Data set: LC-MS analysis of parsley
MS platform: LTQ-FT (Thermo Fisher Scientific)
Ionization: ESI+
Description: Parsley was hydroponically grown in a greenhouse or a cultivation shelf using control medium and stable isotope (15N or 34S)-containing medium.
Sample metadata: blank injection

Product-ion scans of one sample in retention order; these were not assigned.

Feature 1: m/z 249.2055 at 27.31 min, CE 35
+++ [above 30% of base peak]: 172.9771,114.9558
++ [5-30%]: 230.9617,101.0308,117.0101,193.0155,208.0101,221.1432
+ [below 5%]: 174.7839,190.9613,203.1170,225.9746,208.8540,134.9130,226.7919,204.9631

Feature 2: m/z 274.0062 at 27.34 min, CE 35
+++ [above 30% of base peak]: 233.1022,255.2578,256.0657
++ [5-30%]: 203.1354,250.8481,163.1330,229.9684,190.0830,149.1634,177.1335,264.7521,228.0127,137.0413,188.0465,217.0740,202.1318,110.8859,189.1566

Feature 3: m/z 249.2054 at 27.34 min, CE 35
+++ [above 30% of base peak]: 173.0494,114.9604
++ [5-30%]: 230.9911,116.9996,193.1279,207.9116,203.0454,208.9791
+ [below 5%]: 221.1423,100.9611,175.2177,161.1647,133.0089,207.1414,205.1187,212.9585,191.9209,189.1338

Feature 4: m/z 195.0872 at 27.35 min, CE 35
+++ [above 30% of base peak]: 138.0014
++ [5-30%]: 176.9472,133.0913,151.0175,89.0136
+ [below 5%]: 153.9038,163.0448,149.1119

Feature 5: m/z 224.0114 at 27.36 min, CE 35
+++ [above 30% of base peak]: 182.8775,207.0906
++ [5-30%]: 208.0648,206.1367,153.1718,152.0702,205.1749,209.1182,200.1325,200.9419,149.1412
+ [below 5%]: 138.1605,137.1698,180.0433,177.9790,209.8660,204.0665,139.1767

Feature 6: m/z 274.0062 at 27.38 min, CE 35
+++ [above 30% of base peak]: 233.0556,256.1536,255.2358,250.9022,201.0730
++ [5-30%]: 246.3102,258.2087,253.9696,173.0928,231.1012,257.0454,92.8727,228.1767,123.0236,149.1029,166.9621,238.0533,247.0447

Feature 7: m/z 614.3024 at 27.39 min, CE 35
+++ [above 30% of base peak]: 595.7972,596.4102,597.6920,554.9899,579.0375,567.5399,541.9259,551.8660,520.2239,521.4330
++ [5-30%]: 572.9053,193.1429,478.8857,558.2305,544.5942,503.2283,375.2287,445.1261

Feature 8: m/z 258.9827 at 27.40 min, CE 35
+++ [above 30% of base peak]: 217.9313
++ [5-30%]: 241.2636
+ [below 5%]: 235.8604,184.8294

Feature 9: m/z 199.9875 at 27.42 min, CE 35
+++ [above 30% of base peak]: 158.8590
+ [below 5%]: 182.0473

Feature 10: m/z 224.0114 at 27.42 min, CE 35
+++ [above 30% of base peak]: 182.9138,208.0513,206.9973,153.1233
++ [5-30%]: 205.1396,152.0622,208.9379,205.8847,167.0473,187.1225,200.9413,209.9846,204.1835,195.9145,195.1707
+ [below 5%]: 110.9834,126.0628,197.0732

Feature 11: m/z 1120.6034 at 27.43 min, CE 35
+++ [above 30% of base peak]: 890.1444,1008.0494,1085.1326,875.6702
++ [5-30%]: 989.9684

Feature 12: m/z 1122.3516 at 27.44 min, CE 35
+++ [above 30% of base peak]: 990.1255,991.2283
++ [5-30%]: 878.1699,890.2479,778.1320,879.2310,665.8926,678.1702,767.1265,970.1174
+ [below 5%]: 766.1825,891.2252,779.2363,757.9570,859.3746,679.2742,659.0750,435.0824

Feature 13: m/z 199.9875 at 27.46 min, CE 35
+++ [above 30% of base peak]: 158.8955

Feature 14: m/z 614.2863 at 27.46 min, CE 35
+++ [above 30% of base peak]: 595.9821,586.0482,586.8347,573.0838
++ [5-30%]: 567.9257,597.6563,288.1920,576.2386,506.8283,469.9570,579.0036,523.4868,503.9291,538.7143
+ [below 5%]: 596.7739,567.2231,441.0135,314.1403

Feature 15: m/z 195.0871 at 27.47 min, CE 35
+++ [above 30% of base peak]: 138.0222
++ [5-30%]: 176.9809,151.1479,89.0250
+ [below 5%]: 133.1100,163.0929,106.9702,167.0822

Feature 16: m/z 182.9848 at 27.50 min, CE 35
+++ [above 30% of base peak]: 141.8809

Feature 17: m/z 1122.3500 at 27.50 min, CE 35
+++ [above 30% of base peak]: 990.1655,890.1338,878.1456
++ [5-30%]: 778.1230,878.9814,991.1115,678.0448,891.4229
+ [below 5%]: 858.1315,779.2131,970.3094,871.3750,647.3137,666.1561,768.0011,859.4683,340.0337,767.1826

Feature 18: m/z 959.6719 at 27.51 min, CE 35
+++ [above 30% of base peak]: 941.0056,941.9848,798.0670,886.7989,432.2772
++ [5-30%]: 811.3095,932.9399,913.2180

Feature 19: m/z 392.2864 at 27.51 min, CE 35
+++ [above 30% of base peak]: 149.0287,166.9402,149.8262
++ [5-30%]: 350.9132,279.8632,215.7959,260.1410,167.9932,278.9419,370.4414
+ [below 5%]: 113.0688,347.9520,382.2004,383.9309,161.2106,333.0599

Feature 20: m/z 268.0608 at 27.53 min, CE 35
+++ [above 30% of base peak]: 212.0540
++ [5-30%]: 249.9474,226.8776,252.1012,250.8275
+ [below 5%]: 94.9648,166.0606,245.1556,222.2263,240.1633,196.2097,109.0786,213.9225,246.9692

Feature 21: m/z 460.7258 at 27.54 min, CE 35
+++ [above 30% of base peak]: 419.2436,443.1066
++ [5-30%]: 424.4802,429.0067,414.7018,405.2256,435.1987,398.0490,244.8485,441.9826,417.5098,221.1889
+ [below 5%]: 415.4292,144.9794,445.1937,420.0963,291.9033,345.1663

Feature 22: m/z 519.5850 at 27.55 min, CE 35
+++ [above 30% of base peak]: 483.9230,502.0707,501.0590,472.9397,483.1198,475.7171,477.9275,442.8911,296.3076,281.0954,272.8865
++ [5-30%]: 194.9268,439.2921,313.0256,396.0585,508.8616,478.9002,462.0956

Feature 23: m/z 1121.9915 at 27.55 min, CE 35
+++ [above 30% of base peak]: 990.2400
++ [5-30%]: 878.0837,890.0872,991.2382,778.1076,455.0238,790.2383,779.1753
+ [below 5%]: 666.2051,738.4486,513.9280,678.1125,1117.5255,859.1487,466.3030,766.2685,891.1351,780.1251

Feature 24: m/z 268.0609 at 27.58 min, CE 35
+++ [above 30% of base peak]: 212.0938,226.9311,250.1004
++ [5-30%]: 224.1450,195.9685,222.9915
+ [below 5%]: 252.0186,166.1564,240.1993,95.1198,253.1329,225.2078,207.1618,184.1679,210.9034

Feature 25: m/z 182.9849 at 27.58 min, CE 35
+++ [above 30% of base peak]: 141.9267

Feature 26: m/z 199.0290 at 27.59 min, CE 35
+++ [above 30% of base peak]: 157.9795,97.0693,82.9768,111.0063,68.9586,106.9749,95.0074,80.9682,121.0627
++ [5-30%]: 92.9993,114.0222,128.1384,100.0350,79.0617,181.1100,71.9948,86.0614,71.0468

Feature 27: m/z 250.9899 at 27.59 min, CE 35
+++ [above 30% of base peak]: 233.0541,210.0148,208.9418
++ [5-30%]: 235.0221,227.9026,226.8813,204.9807,117.0570,236.0863,232.2413,137.0619,98.8978,192.9401,181.1051
+ [below 5%]: 215.2086,116.1174,195.0753,128.9369

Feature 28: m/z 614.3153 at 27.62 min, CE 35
+++ [above 30% of base peak]: 595.8048,576.0971,590.5112,578.6005,597.1341,594.4103,517.1906
++ [5-30%]: 549.8320,558.5504,221.1275,541.0335,577.7232,569.7886,568.0266,588.8577,265.0856,531.8644,572.4522

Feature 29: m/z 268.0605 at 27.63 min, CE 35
+++ [above 30% of base peak]: 212.1710
++ [5-30%]: 227.0013,249.9767,245.0358,123.0833,197.0615
+ [below 5%]: 225.1393,151.0833,252.1368,222.0893,222.8919

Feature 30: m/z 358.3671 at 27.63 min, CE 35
+++ [above 30% of base peak]: 339.8302,341.4080,312.3695,296.3018
++ [5-30%]: 106.1035,316.9601,102.0645,252.2028,313.2612,302.1106
+ [below 5%]: 268.0745,298.1994,322.6645,273.7477,309.1754,213.7804,287.7384,317.9457
